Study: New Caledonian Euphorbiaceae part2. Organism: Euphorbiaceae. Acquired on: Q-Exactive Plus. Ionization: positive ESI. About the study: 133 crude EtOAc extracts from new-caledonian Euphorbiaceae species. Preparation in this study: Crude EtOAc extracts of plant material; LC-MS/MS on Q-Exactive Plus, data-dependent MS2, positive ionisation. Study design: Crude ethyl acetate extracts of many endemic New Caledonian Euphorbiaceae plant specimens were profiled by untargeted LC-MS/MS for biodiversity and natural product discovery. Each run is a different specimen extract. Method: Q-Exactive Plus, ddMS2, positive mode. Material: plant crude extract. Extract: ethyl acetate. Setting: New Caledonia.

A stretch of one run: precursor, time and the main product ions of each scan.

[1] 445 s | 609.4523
m/z | 159.1167 | 145.1011 | 119.0858 | 109.1015 | 107.0858 | 95.0859 | 93.0703 | 81.0704 | 69.0705 | 67.0548
I | 53 | 58 | 44 | 48 | 60 | 100 | 66 | 99 | 47 | 65

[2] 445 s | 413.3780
m/z | 173.1326 | 161.1326 | 159.1168 | 147.1169 | 109.1015 | 105.0703 | 95.0860 | 81.0704 | 71.0862 | 69.0705
I | 51 | 48 | 100 | 50 | 63 | 53 | 94 | 79 | 55 | 66

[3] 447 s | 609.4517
m/z | 159.1168 | 145.1011 | 121.1014 | 119.0857 | 109.1014 | 107.0859 | 95.0859 | 93.0703 | 81.0704 | 67.0549
I | 54 | 56 | 54 | 53 | 54 | 60 | 95 | 68 | 100 | 79

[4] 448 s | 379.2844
m/z | 123.1171 | 121.1014 | 109.1015 | 107.0860 | 95.0860 | 93.0704 | 83.0861 | 81.0704 | 69.0705 | 67.0549
I | 18 | 18 | 41 | 17 | 94 | 26 | 17 | 100 | 26 | 75

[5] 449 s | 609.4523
m/z | 145.1009 | 121.1014 | 119.0857 | 109.1015 | 107.0859 | 95.0859 | 93.0704 | 81.0703 | 67.0548 | 63.9942
I | 48 | 46 | 47 | 62 | 61 | 100 | 58 | 92 | 78 | 50

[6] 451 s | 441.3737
m/z | 147.1171 | 135.1172 | 123.1170 | 121.1015 | 111.0445 | 109.1016 | 107.0860 | 95.0861 | 81.0705 | 69.0706
I | 36 | 39 | 36 | 53 | 37 | 68 | 53 | 100 | 58 | 37

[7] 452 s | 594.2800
m/z | 594.2805 | 535.2623 | 534.2593 | 533.2562 | 506.2230 | 505.2213 | 462.2366 | 461.2317 | 460.2259 | 447.2184
I | 51 | 4 | 63 | 100 | 5 | 8 | 8 | 18 | 15 | 8

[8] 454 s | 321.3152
m/z | 121.1012 | 109.1015 | 97.1016 | 95.0859 | 83.0860 | 81.0704 | 69.0705 | 67.0549 | 57.0706 | 55.0549
I | 37 | 43 | 66 | 77 | 79 | 71 | 100 | 38 | 44 | 43

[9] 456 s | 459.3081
m/z | 335.2193 | 135.1168 | 121.1014 | 119.0856 | 109.1016 | 107.0859 | 95.0858 | 83.0859 | 81.0702 | 69.0705
I | 100 | 44 | 43 | 36 | 56 | 48 | 55 | 32 | 60 | 32

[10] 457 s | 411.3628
m/z | 189.1639 | 147.1168 | 135.1170 | 133.1014 | 121.1014 | 109.1016 | 107.0859 | 95.0861 | 81.0705 | 69.0706
I | 100 | 48 | 53 | 65 | 56 | 90 | 55 | 99 | 70 | 43

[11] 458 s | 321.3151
m/z | 121.1013 | 109.1014 | 97.1015 | 95.0859 | 83.0860 | 81.0704 | 69.0705 | 67.0548 | 57.0706 | 55.0549
I | 34 | 53 | 75 | 84 | 79 | 67 | 100 | 43 | 41 | 45

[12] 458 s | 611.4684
m/z | 159.1169 | 145.1011 | 119.0856 | 109.1014 | 107.0859 | 95.0859 | 93.0703 | 81.0704 | 69.0704 | 67.0549
I | 57 | 47 | 49 | 53 | 56 | 97 | 59 | 100 | 50 | 70

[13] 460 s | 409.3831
m/z | 163.1481 | 149.1323 | 135.1169 | 123.1170 | 121.1012 | 109.1014 | 107.0858 | 95.0859 | 81.0703 | 69.0705
I | 37 | 43 | 32 | 42 | 33 | 84 | 30 | 100 | 53 | 58

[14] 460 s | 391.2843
m/z | 149.0232 | 129.0547 | 111.0443 | 109.1013 | 95.0858 | 83.0496 | 81.0704 | 71.0860 | 67.0548 | 57.0705
I | 100 | 20 | 37 | 25 | 29 | 36 | 26 | 19 | 43 | 25

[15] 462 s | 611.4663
m/z | 145.1010 | 131.0853 | 121.1012 | 109.1013 | 107.0857 | 95.0858 | 93.0702 | 81.0703 | 69.0704 | 67.0548
I | 53 | 48 | 56 | 49 | 50 | 100 | 60 | 91 | 52 | 83

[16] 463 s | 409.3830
m/z | 163.1479 | 149.1324 | 135.1167 | 123.1169 | 121.1012 | 109.1014 | 107.0857 | 95.0858 | 81.0703 | 69.0704
I | 36 | 51 | 29 | 47 | 30 | 98 | 29 | 100 | 46 | 26

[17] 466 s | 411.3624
m/z | 411.3623 | 157.1012 | 135.1168 | 123.1169 | 109.1015 | 107.0859 | 107.0495 | 95.0860 | 81.0704 | 69.0705
I | 100 | 13 | 12 | 9 | 19 | 11 | 16 | 25 | 84 | 11

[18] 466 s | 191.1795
m/z | 191.1794 | 149.1325 | 135.1169 | 121.1014 | 109.1015 | 107.0859 | 95.0860 | 93.0703 | 83.0861 | 69.0706
I | 100 | 16 | 58 | 71 | 33 | 32 | 62 | 21 | 11 | 20

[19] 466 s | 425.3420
m/z | 175.1483 | 147.1168 | 135.1170 | 133.1013 | 121.1014 | 119.0858 | 109.1015 | 107.0859 | 95.0860 | 81.0704
I | 49 | 50 | 61 | 68 | 100 | 54 | 71 | 66 | 92 | 83

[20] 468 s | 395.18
m/z | 312.1208 | 311.1177 | 182.1544 | 109.1016 | 107.0861 | 98.0970 | 95.0861 | 81.0706 | 69.0707 | 57.0707
I | 4 | 53 | 16 | 4 | 3 | 100 | 4 | 4 | 5 | 4

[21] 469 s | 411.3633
m/z | 149.1328 | 137.1328 | 135.1171 | 123.1173 | 121.1016 | 109.1017 | 107.0861 | 95.0862 | 85.0655 | 81.0706
I | 21 | 90 | 27 | 34 | 25 | 44 | 20 | 100 | 16 | 67

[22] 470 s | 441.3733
m/z | 149.1324 | 137.1325 | 135.1169 | 123.1170 | 121.1013 | 109.1014 | 107.0858 | 95.0859 | 81.0704 | 69.0705
I | 26 | 77 | 26 | 33 | 38 | 52 | 31 | 100 | 75 | 28

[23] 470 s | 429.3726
m/z | 191.1793 | 189.1637 | 147.1168 | 135.1168 | 133.1012 | 121.1013 | 109.1014 | 107.0858 | 95.0859 | 81.0704
I | 64 | 43 | 37 | 53 | 40 | 53 | 63 | 42 | 100 | 39

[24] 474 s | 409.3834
m/z | 163.1483 | 149.1328 | 137.1327 | 135.1171 | 123.1172 | 121.1015 | 109.1016 | 107.0860 | 95.0861 | 81.0705
I | 43 | 54 | 25 | 32 | 50 | 32 | 100 | 27 | 99 | 48

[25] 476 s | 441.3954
m/z | 135.1169 | 121.1015 | 109.1016 | 97.1017 | 95.0861 | 83.0862 | 81.0705 | 71.0862 | 69.0706 | 57.0707
I | 43 | 48 | 70 | 52 | 80 | 71 | 74 | 47 | 100 | 81

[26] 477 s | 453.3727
m/z | 137.1326 | 135.1170 | 123.1170 | 121.1014 | 109.1015 | 107.0858 | 95.0860 | 81.0704 | 69.0705 | 67.0549
I | 99 | 11 | 31 | 12 | 36 | 10 | 100 | 75 | 11 | 10

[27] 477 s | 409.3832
m/z | 189.1639 | 163.1482 | 149.1326 | 135.1169 | 123.1170 | 121.1014 | 109.1016 | 107.0859 | 95.0860 | 81.0705
I | 26 | 37 | 41 | 31 | 38 | 42 | 81 | 39 | 100 | 43

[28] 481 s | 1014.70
m/z | 1014.7025 | 1013.6996
I | 100 | 99

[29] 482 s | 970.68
m/z | 970.6765 | 969.6732
I | 99 | 100

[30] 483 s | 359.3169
m/z | 109.1015 | 97.1016 | 95.0860 | 85.1018 | 83.0862 | 81.0705 | 71.0862 | 69.0706 | 67.0550 | 57.0707
I | 21 | 19 | 54 | 50 | 22 | 38 | 83 | 20 | 21 | 100

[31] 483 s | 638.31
m/z | 588.2693 | 587.2660 | 560.2746 | 559.2714 | 531.2317 | 503.2444 | 485.2339 | 474.2374 | 473.2338 | 459.2146
I | 14 | 20 | 65 | 100 | 8 | 8 | 13 | 12 | 25 | 8

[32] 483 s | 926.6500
m/z | 926.6475 | 925.6439
I | 96 | 100

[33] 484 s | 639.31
m/z | 589.2713 | 588.2689 | 561.2776 | 560.2746 | 559.2715 | 550.2914 | 504.2486 | 486.2391 | 474.2373 | 473.2328
I | 9 | 20 | 44 | 100 | 9 | 7 | 8 | 11 | 21 | 7

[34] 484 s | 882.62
m/z | 882.6203 | 881.6171
I | 92 | 100

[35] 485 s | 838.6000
m/z | 838.5953 | 837.5921
I | 84 | 100

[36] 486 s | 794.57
m/z | 794.5677 | 63.9759 | 63.9722
I | 100 | 1 | 5

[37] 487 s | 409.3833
m/z | 163.1484 | 149.1328 | 137.1328 | 135.1171 | 123.1172 | 121.1015 | 109.1017 | 107.0861 | 95.0861 | 81.0705
I | 39 | 49 | 25 | 24 | 49 | 28 | 100 | 21 | 100 | 40

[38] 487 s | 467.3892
m/z | 149.1326 | 137.1327 | 135.1172 | 133.1014 | 123.1172 | 121.1015 | 109.1016 | 107.0860 | 95.0861 | 81.0705
I | 15 | 78 | 20 | 17 | 38 | 21 | 39 | 22 | 100 | 70

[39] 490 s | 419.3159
m/z | 180.1104 | 179.1067 | 161.0961 | 135.1169 | 133.1013 | 121.0650 | 107.0859 | 105.0702 | 93.0704 | 57.0706
I | 6 | 100 | 49 | 20 | 52 | 14 | 42 | 5 | 21 | 5

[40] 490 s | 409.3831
m/z | 163.1481 | 149.1325 | 137.1325 | 135.1170 | 123.1170 | 121.1013 | 109.1015 | 107.0858 | 95.0859 | 81.0704
I | 44 | 53 | 24 | 25 | 51 | 24 | 98 | 25 | 100 | 40

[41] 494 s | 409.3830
m/z | 191.1795 | 163.1481 | 149.1325 | 135.1169 | 123.1171 | 121.1013 | 109.1015 | 107.0859 | 95.0860 | 81.0704
I | 22 | 42 | 51 | 32 | 53 | 24 | 100 | 32 | 98 | 40

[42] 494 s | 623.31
m/z | 623.3134 | 594.2767 | 563.2922 | 562.2894 | 561.2878 | 534.2548 | 474.2384 | 462.2360 | 461.2291 | 460.2216
I | 15 | 10 | 34 | 100 | 7 | 14 | 5 | 16 | 14 | 6

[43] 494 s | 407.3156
m/z | 179.1067 | 161.0961 | 135.1169 | 133.1013 | 121.0650 | 119.0857 | 109.1014 | 107.0858 | 105.0702 | 93.0703
I | 100 | 51 | 21 | 59 | 12 | 5 | 7 | 45 | 6 | 20

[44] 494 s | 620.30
m/z | 593.2730 | 561.2858 | 533.2516 | 519.2322 | 505.2182 | 487.2531 | 473.2338 | 461.2331 | 460.2244 | 459.2173
I | 9 | 100 | 12 | 3 | 3 | 3 | 5 | 13 | 9 | 8

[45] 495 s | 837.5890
m/z | 837.5873 | 447.3231 | 109.1015 | 107.0861 | 81.0703
I | 100 | 1 | 1 | 1 | 1

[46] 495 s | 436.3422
m/z | 167.0340 | 150.0269 | 149.0234 | 71.0862 | 64.0205 | 64.0169 | 57.0707
I | 4 | 4 | 100 | 16 | 4 | 13 | 9

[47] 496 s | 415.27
m/z | 415.2726 | 303.1469 | 302.1440 | 301.1414 | 191.0212 | 190.0195 | 189.0159 | 172.0092 | 171.0052 | 109.1014
I | 9 | 23 | 100 | 43 | 8 | 50 | 97 | 26 | 52 | 6

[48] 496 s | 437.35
m/z | 167.0339 | 150.0269 | 149.0234 | 89.0602 | 71.0862 | 57.0706
I | 3 | 12 | 100 | 3 | 17 | 13

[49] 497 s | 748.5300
m/z | 748.5259 | 464.2563 | 463.2501 | 109.1016 | 95.0860
I | 100 | 1 | 4 | 1 | 1

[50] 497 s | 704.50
m/z | 704.4999 | 420.2289 | 419.2248
I | 100 | 1 | 3

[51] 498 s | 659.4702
m/z | 659.4703 | 375.1984
I | 100 | 3

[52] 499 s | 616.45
m/z | 616.4476 | 332.1761 | 331.1729
I | 100 | 1 | 3

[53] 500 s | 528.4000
m/z | 528.3954 | 243.1200 | 64.0137
I | 100 | 3 | 2

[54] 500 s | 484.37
m/z | 484.3692 | 199.0937
I | 100 | 2

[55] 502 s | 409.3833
m/z | 191.1791 | 163.1481 | 149.1326 | 137.1327 | 135.1169 | 123.1170 | 121.1014 | 109.1015 | 95.0860 | 81.0704
I | 21 | 42 | 52 | 20 | 26 | 46 | 22 | 100 | 95 | 39

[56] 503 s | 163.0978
m/z | 163.0979 | 136.0870 | 123.0800 | 122.0715 | 121.0640 | 113.9640 | 107.0858 | 95.0608 | 81.0453 | 54.0346
I | 87 | 34 | 8 | 94 | 10 | 9 | 7 | 10 | 76 | 100

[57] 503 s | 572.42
m/z | 572.4210 | 287.1459 | 89.0602 | 81.0704
I | 100 | 3 | 2 | 1

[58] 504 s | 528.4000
m/z | 528.3954 | 243.1196 | 89.0602
I | 100 | 3 | 2

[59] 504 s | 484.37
m/z | 484.3692 | 199.0935 | 95.0859 | 89.0603 | 81.0704
I | 100 | 2 | 1 | 3 | 1

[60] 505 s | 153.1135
m/z | 153.1134 | 136.0869 | 112.0872 | 111.0918 | 111.0800 | 110.0716 | 109.0764 | 95.0608 | 85.0765 | 70.0657
I | 100 | 32 | 64 | 28 | 14 | 24 | 8 | 17 | 16 | 19

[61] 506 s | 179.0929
m/z | 179.0938 | 161.0823 | 138.1022 | 137.0822 | 136.0870 | 120.0557 | 110.0717 | 97.0401 | 95.0608 | 56.0138
I | 13 | 6 | 7 | 100 | 12 | 7 | 8 | 16 | 28 | 24

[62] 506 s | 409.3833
m/z | 163.1481 | 149.1326 | 137.1326 | 135.1170 | 123.1170 | 121.1014 | 109.1015 | 107.0860 | 95.0860 | 81.0705
I | 42 | 46 | 29 | 28 | 49 | 26 | 97 | 27 | 100 | 43

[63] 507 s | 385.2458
m/z | 385.2459 | 274.1229 | 273.1202 | 231.0987 | 160.9951 | 118.9734 | 102.0124 | 71.0861 | 57.0706
I | 29 | 5 | 100 | 2 | 76 | 6 | 39 | 4 | 4

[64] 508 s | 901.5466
m/z | 605.2404 | 573.2133 | 555.2030 | 546.2217 | 545.2183 | 529.2234 | 527.2075 | 517.2238 | 501.2284 | 499.2130
I | 7 | 32 | 7 | 18 | 100 | 21 | 16 | 7 | 20 | 22

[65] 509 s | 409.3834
m/z | 163.1481 | 149.1325 | 137.1324 | 135.1170 | 123.1170 | 121.1015 | 109.1015 | 95.0859 | 81.0704 | 69.0705
I | 42 | 46 | 32 | 26 | 52 | 29 | 97 | 100 | 43 | 24

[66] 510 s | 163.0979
m/z | 163.0979 | 140.0820 | 136.0870 | 122.0716 | 121.0763 | 121.0641 | 107.0856 | 95.0609 | 81.0453 | 54.0346
I | 95 | 6 | 39 | 100 | 6 | 11 | 5 | 11 | 73 | 92

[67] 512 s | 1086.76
m/z | 1086.7568 | 1085.7540
I | 100 | 89

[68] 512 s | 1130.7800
m/z | 1130.7832 | 1129.7810
I | 100 | 86

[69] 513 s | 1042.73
m/z | 1042.7311 | 1041.7285
I | 100 | 93

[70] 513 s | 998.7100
m/z | 998.7048 | 997.7012
I | 100 | 98

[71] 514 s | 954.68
m/z | 954.6789 | 953.6755
I | 100 | 97

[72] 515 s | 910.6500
m/z | 910.6517 | 909.6487
I | 100 | 100

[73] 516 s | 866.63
m/z | 866.6268 | 865.6234
I | 91 | 100

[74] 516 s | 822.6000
m/z | 822.5992 | 821.5958
I | 100 | 95

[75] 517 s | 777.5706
m/z | 777.5699
I | 100

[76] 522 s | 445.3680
m/z | 165.0912 | 139.0753 | 97.1015 | 95.0859 | 93.0703 | 83.0860 | 81.0704 | 71.0861 | 69.0705 | 57.0706
I | 37 | 100 | 46 | 41 | 33 | 67 | 46 | 43 | 81 | 55

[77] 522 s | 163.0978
m/z | 163.0978 | 140.0817 | 136.0869 | 123.0800 | 122.0715 | 121.0762 | 121.0638 | 95.0607 | 81.0452 | 54.0346
I | 100 | 5 | 46 | 7 | 97 | 7 | 9 | 13 | 70 | 89

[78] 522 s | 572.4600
m/z | 572.4589 | 89.0602
I | 100 | 1

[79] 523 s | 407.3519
m/z | 125.0599 | 109.1016 | 99.0444 | 97.1015 | 95.0860 | 83.0860 | 81.0704 | 71.0861 | 69.0705 | 57.0706
I | 91 | 15 | 100 | 17 | 27 | 23 | 25 | 17 | 32 | 23

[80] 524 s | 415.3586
m/z | 205.1230 | 191.1074 | 177.0917 | 163.0761 | 151.0759 | 135.0807 | 95.0864 | 85.1018 | 71.0864 | 57.0708
I | 9 | 35 | 22 | 5 | 100 | 4 | 5 | 5 | 8 | 12

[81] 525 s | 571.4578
m/z | 287.1488 | 262.2546 | 133.0875 | 107.0869 | 95.0867 | 89.0610 | 81.0710 | 67.0553 | 60.0456 | 57.0710
I | 10 | 12 | 26 | 6 | 12 | 100 | 13 | 10 | 32 | 17

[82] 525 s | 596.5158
m/z | 153.0924 | 133.0872 | 111.0453 | 89.0610 | 87.0453 | 85.1025 | 73.0662 | 71.0868 | 69.0712 | 57.0712
I | 9 | 24 | 6 | 100 | 5 | 22 | 7 | 28 | 5 | 34

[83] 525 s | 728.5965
m/z | 133.0873 | 97.1025 | 95.0870 | 89.0611 | 87.0453 | 85.1025 | 81.0713 | 73.0661 | 71.0868 | 57.0712
I | 27 | 6 | 7 | 100 | 9 | 20 | 8 | 8 | 28 | 30

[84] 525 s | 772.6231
m/z | 133.0872 | 97.1024 | 89.0610 | 87.0454 | 85.1025 | 83.0870 | 73.0661 | 71.0869 | 69.0713 | 57.0712
I | 23 | 6 | 100 | 10 | 22 | 5 | 9 | 30 | 5 | 32

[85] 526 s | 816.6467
m/z | 311.2962 | 133.0870 | 89.0608 | 87.0451 | 85.1023 | 81.0709 | 73.0659 | 71.0867 | 69.0709 | 57.0710
I | 8 | 22 | 100 | 13 | 22 | 8 | 12 | 32 | 7 | 33

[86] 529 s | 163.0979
m/z | 163.0977 | 140.0817 | 136.0870 | 123.0790 | 122.0715 | 121.0762 | 121.0635 | 95.0608 | 81.0452 | 54.0346
I | 100 | 7 | 49 | 6 | 95 | 6 | 8 | 13 | 69 | 87

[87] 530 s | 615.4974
m/z | 135.1170 | 119.0857 | 107.0860 | 95.0860 | 93.0703 | 89.0602 | 83.0861 | 81.0704 | 69.0706 | 67.0549
I | 48 | 52 | 50 | 91 | 53 | 74 | 43 | 100 | 48 | 64

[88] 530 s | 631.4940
m/z | 179.1430 | 135.1169 | 121.1014 | 107.0859 | 99.0807 | 95.0860 | 93.0703 | 81.0704 | 71.0861 | 67.0549
I | 100 | 45 | 41 | 38 | 41 | 57 | 61 | 86 | 47 | 46

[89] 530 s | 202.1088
m/z | 202.1089 | 179.0930 | 162.0886 | 161.0822 | 134.0714 | 121.0643 | 120.0558 | 119.0605 | 93.0453 | 79.0297
I | 18 | 6 | 5 | 100 | 6 | 4 | 17 | 3 | 5 | 5

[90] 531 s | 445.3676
m/z | 179.0703 | 177.0910 | 165.0547 | 139.0754 | 137.0598 | 97.1016 | 83.0861 | 71.0861 | 69.0705 | 57.0706
I | 16 | 100 | 19 | 26 | 17 | 17 | 23 | 20 | 30 | 25

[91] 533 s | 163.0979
m/z | 163.0977 | 140.0817 | 136.0869 | 123.0800 | 122.0715 | 121.0763 | 121.0639 | 95.0607 | 81.0452 | 54.0346
I | 96 | 6 | 49 | 7 | 100 | 6 | 8 | 12 | 68 | 97

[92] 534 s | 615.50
m/z | 259.2054 | 147.1167 | 133.1013 | 121.1014 | 119.0857 | 95.0859 | 89.0602 | 81.0704 | 69.0705 | 67.0549
I | 66 | 57 | 59 | 67 | 54 | 100 | 95 | 81 | 57 | 59

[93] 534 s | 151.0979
m/z | 151.0977 | 134.0713 | 124.0871 | 111.0794 | 110.0717 | 109.0766 | 83.0609 | 69.0453 | 68.0501 | 67.0297
I | 100 | 13 | 17 | 69 | 51 | 17 | 9 | 11 | 12 | 9

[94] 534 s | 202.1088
m/z | 202.1088 | 179.0926 | 175.0978 | 162.0886 | 161.0822 | 134.0713 | 121.0639 | 120.0559 | 93.0453 | 79.0296
I | 17 | 7 | 3 | 5 | 100 | 6 | 5 | 17 | 5 | 5

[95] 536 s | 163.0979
m/z | 163.0978 | 136.0870 | 123.0804 | 122.0715 | 121.0762 | 121.0641 | 113.9639 | 95.0608 | 81.0453 | 54.0346
I | 100 | 54 | 6 | 99 | 6 | 10 | 8 | 12 | 68 | 92

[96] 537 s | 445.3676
m/z | 177.0910 | 165.0906 | 139.0753 | 97.1013 | 95.0859 | 83.0860 | 81.0703 | 71.0861 | 69.0705 | 57.0705
I | 45 | 54 | 97 | 53 | 56 | 76 | 51 | 68 | 100 | 92

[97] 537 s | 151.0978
m/z | 151.0975 | 134.0711 | 124.0870 | 111.0793 | 110.0715 | 109.0763 | 83.0608 | 69.0453 | 68.0500 | 67.0297
I | 100 | 14 | 18 | 63 | 54 | 20 | 10 | 11 | 12 | 9

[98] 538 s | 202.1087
m/z | 202.1090 | 179.0932 | 175.0983 | 162.0881 | 161.0821 | 134.0713 | 121.0642 | 120.0559 | 93.0452 | 79.0296
I | 14 | 6 | 3 | 5 | 100 | 5 | 5 | 17 | 6 | 5

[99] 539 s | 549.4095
m/z | 157.1010 | 145.1011 | 133.1011 | 131.0856 | 121.1013 | 119.0857 | 107.0857 | 105.0701 | 95.0859 | 93.0702
I | 40 | 77 | 43 | 43 | 74 | 100 | 63 | 59 | 38 | 63

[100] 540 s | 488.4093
m/z | 205.1221 | 191.1065 | 177.0910 | 166.0942 | 165.0910 | 149.0960 | 85.1017 | 81.0704 | 71.0861 | 57.0706
I | 5 | 5 | 13 | 6 | 100 | 7 | 8 | 5 | 11 | 14
